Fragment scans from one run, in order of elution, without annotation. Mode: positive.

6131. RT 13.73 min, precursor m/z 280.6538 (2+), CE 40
mz,intensity
51.3474,20
55.0545,37
56.9650,27
67.0546,23
67.9566,20
81.0704,28
83.0853,23
86.0967,30
89.8852,23
101.5328,18
101.5574,22
104.1067,35
120.5403,21
126.3688,20
138.5295,100
157.5377,23
184.0742,33
210.9201,25
243.4850,22
352.6222,25
361.9210,21
420.2411,23
490.1137,23

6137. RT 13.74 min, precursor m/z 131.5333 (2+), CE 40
mz,intensity
78.9989,4
87.0040,5
88.0041,61
89.0018,18
97.0096,100
97.5114,5
98.0072,29
99.5121,22
100.5100,7
106.0146,15
107.0122,4
108.5174,14
109.5149,3
115.9638,20
116.9718,9
117.9594,5
133.9744,15
135.9697,3
138.9797,4

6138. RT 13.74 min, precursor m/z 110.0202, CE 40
mz,intensity
72.9372,6
74.9978,16
77.9983,3
86.0062,4
87.0040,100
88.0042,24
96.0092,31
97.0095,53
106.0142,5

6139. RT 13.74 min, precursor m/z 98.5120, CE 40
mz,intensity
53.9323,15
56.0499,27
57.0450,100

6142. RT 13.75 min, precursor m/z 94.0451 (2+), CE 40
mz,intensity
54.0341,6
59.5213,17
60.0216,3
68.5265,12
71.0291,100
71.5296,20
72.0280,3
80.0344,45
82.5369,13
89.2400,3
91.5421,3
96.0444,6

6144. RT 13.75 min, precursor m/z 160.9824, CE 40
mz,intensity
54.9801,100
74.0061,99
95.1098,96

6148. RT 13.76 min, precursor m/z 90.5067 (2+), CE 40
mz,intensity
62.6122,58
92.0762,100
129.0934,61

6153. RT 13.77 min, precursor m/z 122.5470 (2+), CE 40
mz,intensity
56.9651,67
58.5047,8
67.5100,27
70.0125,6
76.5151,34
79.0179,70
79.5198,3
85.5204,5
88.0232,100
88.5250,4
90.5259,10
97.0285,10
99.5310,13

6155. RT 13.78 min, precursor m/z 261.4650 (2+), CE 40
mz,intensity
57.6649,54
64.3917,45
96.2343,46
155.9743,100
156.6647,56
273.6045,51
444.2577,53

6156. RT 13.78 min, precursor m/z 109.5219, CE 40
mz,intensity
71.9402,5
72.9370,6
74.9976,15
77.9985,6
84.0029,9
86.0065,7
87.0040,100
96.0094,28
98.0137,5

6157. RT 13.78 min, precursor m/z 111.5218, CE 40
mz,intensity
50.9455,5
71.0322,5
88.0042,99
89.0018,41
97.0095,100
98.0072,67
106.0147,25

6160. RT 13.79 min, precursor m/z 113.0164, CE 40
mz,intensity
89.0021,53
98.0072,100
99.0058,45
107.0124,12

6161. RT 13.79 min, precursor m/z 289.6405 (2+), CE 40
mz,intensity
50.5477,48
60.1134,36
86.0967,49
92.0762,49
109.7066,44
124.0873,100
221.2800,45
240.1003,48
262.6978,43
470.7425,54

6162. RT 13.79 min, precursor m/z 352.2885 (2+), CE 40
mz,intensity
57.0701,10
60.2885,9
66.7716,10
69.4713,9
70.1050,8
82.0652,20
83.3034,10
86.0966,45
124.9997,54
129.9492,9
138.3442,10
148.0867,36
160.4536,9
184.0733,100
216.1909,10
230.1404,56
264.2688,71
273.3584,9
329.6365,10
382.9900,10
517.6072,10

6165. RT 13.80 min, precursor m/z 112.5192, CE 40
mz,intensity
59.9303,4
88.0513,3
89.0020,41
90.0006,4
93.0679,3
98.0072,100
99.0064,17
107.0125,8

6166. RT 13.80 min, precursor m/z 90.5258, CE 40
mz,intensity
50.3627,100

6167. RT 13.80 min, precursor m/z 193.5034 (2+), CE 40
mz,intensity
55.3167,9
58.0656,13
62.7831,9
68.4480,8
84.9377,35
92.0690,9
102.9481,99
107.0491,9
120.9587,13
124.9779,8
125.9638,62
134.8080,9
135.0441,75
143.9746,68
146.7892,9
151.1504,10
155.9740,100
178.9910,18
287.9850,9

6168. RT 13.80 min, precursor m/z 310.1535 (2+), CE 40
mz,intensity
52.3389,13
55.0546,17
56.5820,13
57.0702,56
60.0931,12
66.6854,13
69.0700,30
71.0855,20
81.0698,17
83.0853,28
86.0964,100
94.8376,14
95.0853,24
104.1071,84
118.8172,13
124.9996,56
158.8488,15
184.0154,14
184.0733,71
188.7378,12
189.0070,14
199.9370,18
240.1001,72
256.0248,16
263.5011,14
314.0294,15
445.8239,17
466.8719,18

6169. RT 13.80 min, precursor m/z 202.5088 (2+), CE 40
mz,intensity
52.4920,76
58.4347,62
65.7230,60
74.0756,64
78.5880,66
91.2259,63
125.9641,100
133.9745,75
151.6861,74
224.6091,66
231.3440,67
391.4457,66

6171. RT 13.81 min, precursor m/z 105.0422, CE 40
mz,intensity
58.0654,14
60.0810,36
64.0158,100
105.0450,90

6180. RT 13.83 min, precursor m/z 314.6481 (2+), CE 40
mz,intensity
60.2889,9
71.0731,12
73.7781,11
84.3632,10
86.0966,100
91.0543,14
98.6239,11
104.1070,87
124.9998,48
140.9841,16
152.2554,8
167.0004,12
184.0735,98
197.1729,10
240.1003,11
325.8772,11
374.8617,9

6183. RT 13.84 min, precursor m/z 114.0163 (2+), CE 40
mz,intensity
59.5213,10
68.5265,3
69.0699,3
71.0291,100
71.5299,3
74.0601,5
80.0344,56
80.5349,3
82.5371,19
83.0605,3
90.0006,20
90.5022,3
91.0009,28
91.5424,4
99.0060,47
100.0057,27
101.5086,4
108.0110,9
109.0112,5
119.9573,13
121.9573,4
121.9661,21
123.9643,12
137.9675,4

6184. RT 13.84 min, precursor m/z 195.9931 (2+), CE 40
mz,intensity
51.9403,46
67.9350,27
68.9429,39
72.9371,23
83.9297,12
84.9375,14
85.9454,27
95.0493,66
102.9483,46
103.9561,15
113.9635,28
119.9511,11
121.9666,12
125.9639,54
126.9721,14
131.9510,11
131.9741,30
141.9599,10
142.9673,9
143.9742,51
144.9828,12
149.9610,47
153.9587,9
155.9745,100
167.0704,26
167.9713,27
172.9772,14
178.9908,37

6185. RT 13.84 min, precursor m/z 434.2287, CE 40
mz,intensity
59.0315,24
61.0108,23
62.9899,4
73.0471,15
75.0261,26
77.0056,3
77.0418,100
79.0209,26
86.0964,5
91.0575,68
93.0368,73
95.0161,10
100.0580,5
105.0735,8
119.0885,3
411.2158,18
434.2295,4

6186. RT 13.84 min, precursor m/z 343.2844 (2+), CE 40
mz,intensity
52.5227,5
55.2494,4
57.0701,6
60.0810,8
63.8274,4
82.0652,24
86.0964,45
96.0806,5
112.9881,4
124.9997,28
184.0733,100
264.2685,51
265.0457,6
265.2715,6
456.6324,6

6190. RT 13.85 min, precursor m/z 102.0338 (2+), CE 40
mz,intensity
56.9651,6
59.0606,20
60.0447,100
61.0398,9
61.0480,5
76.5153,4

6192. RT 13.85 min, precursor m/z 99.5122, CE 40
mz,intensity
57.0453,96
83.0126,100
90.8684,61

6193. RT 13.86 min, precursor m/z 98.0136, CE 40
mz,intensity
56.0498,100
57.0451,20
57.0530,10

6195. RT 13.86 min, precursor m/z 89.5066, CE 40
mz,intensity
54.5892,84
58.0191,78
61.5791,91
72.0810,100
73.3080,84

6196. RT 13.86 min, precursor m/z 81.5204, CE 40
mz,intensity
54.0342,100

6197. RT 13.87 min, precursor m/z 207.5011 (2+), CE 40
mz,intensity
56.9650,6
68.9427,6
84.9597,100
102.9703,18
115.9638,8
120.9809,9
133.9744,3
143.9966,14
155.9743,8

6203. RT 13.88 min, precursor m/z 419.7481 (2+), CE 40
mz,intensity
65.5087,5
66.2671,5
71.0731,20
71.0858,12
76.8446,6
77.7646,5
81.0705,6
86.0966,100
91.0540,6
98.9841,7
101.0008,6
105.7713,5
124.9997,35
131.0002,9
138.6299,5
140.9844,32
143.0007,5
155.0006,8
163.0159,23
167.0005,8
169.0154,5
184.0735,34
200.7010,6
288.8445,5
359.1686,9
478.3256,48
479.3303,26

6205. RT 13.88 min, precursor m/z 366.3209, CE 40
mz,intensity
57.0704,95
86.0967,95
89.0599,76
133.0856,42
152.8905,41
184.0735,100

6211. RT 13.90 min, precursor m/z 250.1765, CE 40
mz,intensity
89.9353,52
102.9931,60
133.0876,65
209.1541,75
250.1778,100

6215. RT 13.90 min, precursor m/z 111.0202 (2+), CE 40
mz,intensity
64.9233,5
87.0041,32
87.5054,7
88.0044,64
88.5033,7
89.0021,8
96.0094,5
97.0095,100
98.0070,27
99.5121,9
106.0150,5
115.9638,32
116.9716,9
133.9745,22
138.6601,6

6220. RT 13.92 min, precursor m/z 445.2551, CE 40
mz,intensity
86.0960,14
91.0570,64
92.0762,25
174.8172,13
445.2607,100

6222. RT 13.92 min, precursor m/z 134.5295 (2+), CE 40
mz,intensity
90.0008,60
90.5022,6
91.0007,38
99.0059,100
99.5074,8
100.0058,66
101.5087,21
102.5085,16
108.0114,15
109.0110,8
110.5139,15
111.5135,7
119.9571,20
120.9649,9
121.9566,11
121.9659,4
122.9643,5
137.9673,14
139.9673,9
142.9731,5

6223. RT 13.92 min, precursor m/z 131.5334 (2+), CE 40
mz,intensity
87.0040,4
88.0043,58
89.0020,11
97.0095,100
97.5113,5
98.0071,23
99.5120,22
100.5100,5
106.0146,13
107.0122,3
108.5174,11
109.5152,3
115.9637,20
116.9719,8
117.9594,4
133.9744,15
138.9799,4

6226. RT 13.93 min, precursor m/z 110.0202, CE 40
mz,intensity
74.9978,17
77.9985,5
84.0029,7
87.0039,100
88.0042,36
96.0093,31
97.0096,30
98.0141,4

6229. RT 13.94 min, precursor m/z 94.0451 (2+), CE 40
mz,intensity
50.7217,4
54.0341,6
59.5213,17
64.6988,3
68.0498,5
68.5265,7
71.0291,100
71.5298,6
72.0280,6
80.0345,57
80.5351,5
82.5374,14
96.0444,4
101.8854,3
181.5769,3
181.7594,3

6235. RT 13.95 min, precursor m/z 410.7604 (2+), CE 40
mz,intensity
66.6536,8
71.0731,19
76.7686,8
81.0705,10
86.0963,100
124.9997,14
163.0143,14
172.6905,10
240.6817,9
320.3712,11
337.2037,12
343.1940,94
478.3268,58
565.9058,11
575.7560,10

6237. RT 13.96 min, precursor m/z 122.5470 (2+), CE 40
mz,intensity
56.9650,71
58.5048,7
67.5100,30
70.0125,7
76.5150,37
79.0179,71
79.5197,3
85.5206,5
88.0231,100
88.5249,4
90.5258,10
97.0286,10
99.5309,15

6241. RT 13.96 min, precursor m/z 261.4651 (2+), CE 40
mz,intensity
56.9086,87
62.3985,62
62.8639,73
63.6893,70
65.8583,73
66.6370,70
68.4368,83
81.3714,77
81.7954,70
136.3652,71
155.9751,100
156.2972,95
161.2161,81
164.2091,82
503.9590,100

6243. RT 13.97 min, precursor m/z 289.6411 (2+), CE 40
mz,intensity
95.1076,49
124.0866,100
130.1132,57
154.3047,49
198.8708,52
222.6411,52
356.8740,52
463.2948,54
532.4572,55

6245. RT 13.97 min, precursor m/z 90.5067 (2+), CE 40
mz,intensity
72.4473,100
88.0757,91
96.2773,88

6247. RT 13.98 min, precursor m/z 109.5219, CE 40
mz,intensity
71.9402,4
72.9370,5
74.9976,16
77.9989,5
84.0027,11
86.0061,6
87.0040,100
90.9477,3
96.0093,29
98.0134,4

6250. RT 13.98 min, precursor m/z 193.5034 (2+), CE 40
mz,intensity
50.7335,8
51.2029,9
58.0655,10
67.9350,9
75.4524,8
84.9375,21
86.9974,9
102.9482,56
115.9714,8
120.9586,10
122.5663,10
125.9638,74
135.0437,64
143.9746,21
144.2529,9
155.9744,100
156.9757,11
178.9910,18
208.4092,9
284.6672,9

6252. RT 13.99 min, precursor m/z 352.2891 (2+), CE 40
mz,intensity
58.6710,7
60.0809,7
61.3565,6
61.7520,7
82.0649,15
85.5121,6
86.0962,49
93.4772,6
94.7449,6
98.5887,6
98.9838,7
103.3158,6
124.9997,30
148.0867,15
184.0733,100
185.0779,10
229.7332,7
230.1403,30
264.2688,66
265.2711,24
273.7184,7
306.9057,8
535.9915,9
556.1211,7
567.2935,9
668.1848,7

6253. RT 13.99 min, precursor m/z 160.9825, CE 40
mz,intensity
50.7642,96
66.2909,100
85.8352,97
146.9186,93

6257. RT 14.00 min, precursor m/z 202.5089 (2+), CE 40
mz,intensity
54.7934,100
59.1517,81
59.5036,67
60.8523,82
63.2261,79
63.5182,78
68.4910,82
82.3582,78
92.0926,74
105.5235,82
168.0911,86
200.4755,82
298.7594,86
325.1518,79

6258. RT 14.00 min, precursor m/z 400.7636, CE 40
mz,intensity
86.0963,25
86.9421,17
93.0772,20
94.9660,20
178.1436,19
184.0734,100
214.0216,20
227.9275,22
264.1901,20
371.9192,18
380.7536,29
381.9821,23

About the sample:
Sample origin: Canis lupus familiaris
MS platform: Thermo Q Exactive Orbitrap
Material: serum
Run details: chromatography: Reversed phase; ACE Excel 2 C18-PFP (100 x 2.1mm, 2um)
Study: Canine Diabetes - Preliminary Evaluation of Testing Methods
